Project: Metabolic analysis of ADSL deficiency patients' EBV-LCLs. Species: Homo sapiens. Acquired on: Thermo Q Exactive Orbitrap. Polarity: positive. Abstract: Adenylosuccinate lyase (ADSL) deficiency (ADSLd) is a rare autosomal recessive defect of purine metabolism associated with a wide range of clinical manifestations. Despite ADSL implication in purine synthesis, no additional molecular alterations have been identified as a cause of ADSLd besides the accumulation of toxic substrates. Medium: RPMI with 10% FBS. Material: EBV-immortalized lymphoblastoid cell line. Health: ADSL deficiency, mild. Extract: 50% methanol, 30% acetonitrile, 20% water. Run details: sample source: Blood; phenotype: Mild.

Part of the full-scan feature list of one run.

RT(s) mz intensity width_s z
12 171.113 7.6e6 11 -
12 166.098 6.1e6 9 -
12 83.060 5.6e6 13 -
12 143.082 4.7e6 11 -
27 146.980 1.6e6 41 -
28 83.060 5.9e6 18 -
29 165.114 3.3e6 38 -
42 101.071 1.1e7 25 -
42 171.113 7.4e6 25 -
42 166.098 5.8e6 25 -
42 143.082 4.8e6 25 -
42 88.076 1.2e6 32 -
48 171.113 7.4e6 13 -
48 166.098 5.7e6 13 -
48 146.980 1.7e6 6 -
61 83.060 6.8e6 15 -
62 143.082 5.2e6 27 -
62 165.114 3.5e6 29 -
62 125.071 3.0e6 65 -
62 146.980 2.0e6 19 1
64 124.087 9.7e6 66 -
64 171.113 8.4e6 14 -
64 166.098 6.3e6 14 -
64 144.982 4.3e6 74 -
65 101.071 1.0e7 13 -
74 790.564 2.3e6 6 1
75 838.558 2.5e6 9 1
75 836.544 2.4e6 9 1
75 814.560 1.3e6 9 1
75 788.544 1.1e6 8 1
76 674.463 1.6e6 9 1
76 776.555 1.3e6 13 1
78 748.526 2.6e6 13 1
78 680.480 2.1e6 8 1
78 774.543 1.3e6 11 1
79 391.284 1.2e7 15 1
79 834.600 8.4e6 14 1
79 832.584 4.9e6 14 1
79 768.552 4.7e6 14 1
79 750.542 2.8e6 14 1
79 792.589 2.5e6 13 1
79 766.536 2.4e6 14 1
79 794.567 2.2e6 16 1
79 610.184 1.3e6 10 -
79 796.619 1.3e6 18 1
79 796.582 1.2e6 19 1
80 760.584 1.4e8 17 1
80 786.600 5.8e7 17 1
80 732.553 5.0e7 17 1
80 758.569 2.6e7 17 1
80 788.614 2.4e7 18 1
80 810.599 1.9e7 15 1
80 706.538 1.9e7 18 1
80 734.568 1.8e7 18 1
80 808.584 1.6e7 15 1
80 784.584 1.6e7 15 1
80 782.568 1.5e7 17 1
80 812.615 1.1e7 16 1
80 806.569 8.9e6 15 1
80 746.569 8.9e6 18 1
80 774.600 6.4e6 18 1
80 730.538 6.3e6 15 1
80 836.614 5.9e6 16 1
80 772.585 5.8e6 14 1
80 814.630 5.5e6 16 1
80 744.553 3.4e6 15 1
80 746.605 3.3e6 19 1
80 718.537 3.2e6 17 1
80 720.553 3.0e6 18 1
80 792.552 3.0e6 15 1
80 780.553 3.0e6 16 1
80 756.553 2.9e6 15 1
80 718.574 2.5e6 18 1
80 800.615 2.5e6 18 1
80 794.604 2.5e6 18 1
80 724.528 2.2e6 14 1
80 770.567 2.0e6 14 1
80 768.589 1.8e6 17 1
80 798.599 1.6e6 17 1
80 766.572 1.5e6 15 1
80 764.522 1.5e6 13 1
80 752.557 1.4e6 13 -
80 84.620 1.4e6 17 -
80 790.535 1.2e6 13 1
80 87.400 1.2e6 15 -
81 84.509 4.1e6 15 -
81 704.523 3.8e6 15 1
81 84.507 3.0e6 17 -
81 678.506 1.5e6 17 1
81 744.590 1.4e6 18 1
83 378.249 2.2e7 13 1
83 361.222 1.9e7 11 1
83 383.204 2.4e6 13 1
83 838.629 2.4e6 15 1
84 393.286 5.8e7 13 1
84 703.575 1.6e7 18 1
84 376.259 9.2e6 11 1
84 149.023 1.7e6 20 -
84 675.543 1.6e6 15 1
84 701.558 1.5e6 16 1
